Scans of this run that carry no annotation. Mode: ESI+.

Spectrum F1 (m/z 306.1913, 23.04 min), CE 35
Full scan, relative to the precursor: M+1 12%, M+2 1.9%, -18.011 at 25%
Mass I(rel)
115.0405 177
185.0720 214
243.0805 553
260.1809 310
261.1042 447
265.0943 1000
283.0469 368
288.1645 988
289.2596 248
297.0915 274

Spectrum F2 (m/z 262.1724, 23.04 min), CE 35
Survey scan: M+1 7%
Mass I(rel)
216.2706 250
217.1922 284
220.0612 285
221.0986 950
227.1731 220
238.9632 259
244.1452 683
245.1633 1000
246.1327 183
247.0940 403

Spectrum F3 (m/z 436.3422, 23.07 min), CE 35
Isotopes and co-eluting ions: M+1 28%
Mass I(rel)
278.9360 36
355.3773 22
372.8755 31
390.3896 129
391.0501 1000
401.1480 15
418.8030 32

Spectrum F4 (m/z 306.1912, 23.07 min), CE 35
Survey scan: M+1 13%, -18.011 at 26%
Mass I(rel)
115.1484 180
185.2036 195
186.9612 311
242.9663 766
260.2338 167
261.0859 275
265.0865 1000
283.2391 348
287.9467 229
289.0964 232

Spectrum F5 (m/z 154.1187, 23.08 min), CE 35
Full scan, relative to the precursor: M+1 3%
Mass I(rel)
90.9638 319
97.9102 143
110.0246 1000
113.1482 670
113.8655 190
126.1339 387
133.9170 203
135.8808 388
137.1505 192
142.9649 145

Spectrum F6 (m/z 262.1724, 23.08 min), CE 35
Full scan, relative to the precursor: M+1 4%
Mass I(rel)
199.1388 603
201.9157 359
205.9553 297
216.1885 500
217.1799 523
218.0633 329
221.0119 665
230.2029 414
232.0762 516
245.1634 1000

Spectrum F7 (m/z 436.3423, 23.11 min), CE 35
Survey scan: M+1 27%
Mass I(rel)
167.1701 11
355.1583 38
372.3761 11
375.9054 11
381.9510 11
390.9690 1000
417.7026 12

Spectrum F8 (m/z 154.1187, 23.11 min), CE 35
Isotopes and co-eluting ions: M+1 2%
Mass I(rel)
71.0017 194
109.9946 1000
111.0649 192
112.1194 179
113.0190 703
125.9114 319
131.0322 139
142.0502 245
142.8117 254
151.8828 130

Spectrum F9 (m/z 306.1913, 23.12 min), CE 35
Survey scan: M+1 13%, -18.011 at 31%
Mass I(rel)
184.8405 209
215.0787 203
242.2127 352
243.1136 553
260.1584 430
261.0350 432
264.9579 1000
268.7847 186
288.0920 828
288.8880 251

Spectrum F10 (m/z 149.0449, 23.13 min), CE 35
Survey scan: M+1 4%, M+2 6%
Mass I(rel)
92.9520 23
103.1393 42
107.1474 30
121.1276 44
131.0764 23
133.0230 1000

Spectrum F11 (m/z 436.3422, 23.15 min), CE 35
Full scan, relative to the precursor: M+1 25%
Mass I(rel)
149.0173 17
279.2973 24
354.9302 18
373.0234 55
378.0204 10
390.9870 1000
417.9906 45

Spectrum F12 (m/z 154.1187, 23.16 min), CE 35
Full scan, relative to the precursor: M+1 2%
Mass I(rel)
90.9213 413
94.0324 80
95.0342 68
98.1321 81
109.9777 653
112.0101 130
113.0056 1000
114.0339 289
125.9892 273
137.1142 93

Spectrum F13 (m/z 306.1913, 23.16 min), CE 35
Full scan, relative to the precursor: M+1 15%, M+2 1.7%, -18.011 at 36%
Mass I(rel)
186.9736 234
225.2168 208
232.2640 209
242.8808 1000
261.1875 283
265.2712 312
269.9153 168
271.0860 149
288.1060 645
288.9705 225

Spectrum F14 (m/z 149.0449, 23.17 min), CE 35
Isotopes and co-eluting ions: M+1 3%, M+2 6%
Mass I(rel)
103.1169 83
107.1303 61
117.0574 13
121.0934 59
131.0866 34
133.0105 1000

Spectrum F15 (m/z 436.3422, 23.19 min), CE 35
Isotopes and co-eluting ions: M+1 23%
Mass I(rel)
337.2537 12
355.0136 23
372.9734 47
390.3136 74
391.0801 1000
418.2480 18

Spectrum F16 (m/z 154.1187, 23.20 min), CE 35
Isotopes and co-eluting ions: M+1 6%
Mass I(rel)
68.9866 70
91.1224 159
95.9250 91
108.9110 177
109.9691 1000
112.0477 226
113.0647 368
113.9824 102
125.9834 132
136.1412 175

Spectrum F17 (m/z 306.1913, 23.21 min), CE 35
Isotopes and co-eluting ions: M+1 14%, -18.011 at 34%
Mass I(rel)
169.1424 139
186.9541 378
228.8262 99
243.1717 538
260.1770 258
261.0595 396
265.0358 1000
282.9213 505
288.1287 425
296.7910 200

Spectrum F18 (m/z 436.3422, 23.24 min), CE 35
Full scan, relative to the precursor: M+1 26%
Mass I(rel)
260.1669 13
279.2489 12
315.3259 14
355.0657 34
390.9862 1000
395.4624 10

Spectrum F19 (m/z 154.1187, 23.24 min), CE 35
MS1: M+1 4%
Mass I(rel)
68.9319 129
91.0354 92
93.0067 77
109.8479 1000
112.0757 132
113.0070 600
114.1255 161
126.1178 511
136.0928 662
137.0081 114

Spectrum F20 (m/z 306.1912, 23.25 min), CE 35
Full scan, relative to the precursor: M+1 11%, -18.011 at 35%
Mass I(rel)
186.9875 556
192.7979 144
225.0233 161
243.0147 418
260.0686 207
261.0008 813
264.1498 149
265.1036 1000
282.7878 321
288.1277 941

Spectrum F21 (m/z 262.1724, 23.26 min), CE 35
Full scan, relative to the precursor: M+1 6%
Mass I(rel)
153.8852 522
161.1474 313
179.0843 783
199.1619 448
204.9032 232
206.2127 475
216.1187 372
220.9006 794
232.1469 302
245.1488 1000

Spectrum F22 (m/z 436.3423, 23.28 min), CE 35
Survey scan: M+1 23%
Mass I(rel)
260.1404 11
355.0692 22
389.8099 36
391.0329 1000
392.8838 11
394.3254 13
395.1034 10
417.9649 22

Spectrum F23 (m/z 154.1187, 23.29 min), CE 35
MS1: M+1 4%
Mass I(rel)
92.0215 92
92.9903 87
109.9620 1000
111.0675 207
112.9852 992
126.1168 482
136.1046 410
137.1037 181
142.1136 319
143.0234 226

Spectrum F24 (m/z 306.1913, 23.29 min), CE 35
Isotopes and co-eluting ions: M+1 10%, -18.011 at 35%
Mass I(rel)
169.0546 394
184.9414 238
186.9965 712
225.1238 222
242.9629 1000
261.0536 263
264.8528 675
283.0397 276
288.1482 722
289.1982 186

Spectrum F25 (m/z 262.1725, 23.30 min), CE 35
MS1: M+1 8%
Mass I(rel)
170.2178 225
211.9013 242
216.2127 278
218.0916 239
221.1092 1000
227.1627 328
232.2253 324
238.9265 356
244.1516 792
247.0357 244

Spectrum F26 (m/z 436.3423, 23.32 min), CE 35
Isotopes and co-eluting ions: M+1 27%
Mass I(rel)
354.6761 21
373.0019 22
389.7907 23
390.9891 1000
391.6972 14
417.8686 14
419.1797 14

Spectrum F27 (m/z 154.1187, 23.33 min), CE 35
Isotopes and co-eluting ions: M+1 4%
Mass I(rel)
91.0661 251
95.9648 137
109.9724 927
112.0484 202
112.9115 1000
126.0912 301
134.1744 137
136.1704 331
137.0349 97
145.0625 226

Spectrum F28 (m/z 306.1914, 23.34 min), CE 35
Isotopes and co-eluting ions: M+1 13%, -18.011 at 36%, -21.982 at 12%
Mass I(rel)
115.0408 128
169.1412 280
186.8730 412
215.0596 204
242.8169 628
260.8589 1000
265.0107 861
282.9417 232
288.0812 483
289.0679 179

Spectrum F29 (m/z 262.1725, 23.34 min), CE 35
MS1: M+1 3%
Mass I(rel)
172.0928 340
184.2198 194
198.9774 397
216.0935 658
219.1471 149
219.8703 250
220.9341 1000
227.2014 271
238.9188 254
245.1285 611

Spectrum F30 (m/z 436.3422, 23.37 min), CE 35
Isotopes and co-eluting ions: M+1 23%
Mass I(rel)
194.9153 14
355.2828 22
373.1100 22
389.4110 21
390.9686 1000
394.8260 18
399.8722 14
412.8924 31
418.1882 36
418.9070 16

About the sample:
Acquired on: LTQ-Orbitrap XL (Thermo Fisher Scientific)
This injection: blank or medium control
Dataset: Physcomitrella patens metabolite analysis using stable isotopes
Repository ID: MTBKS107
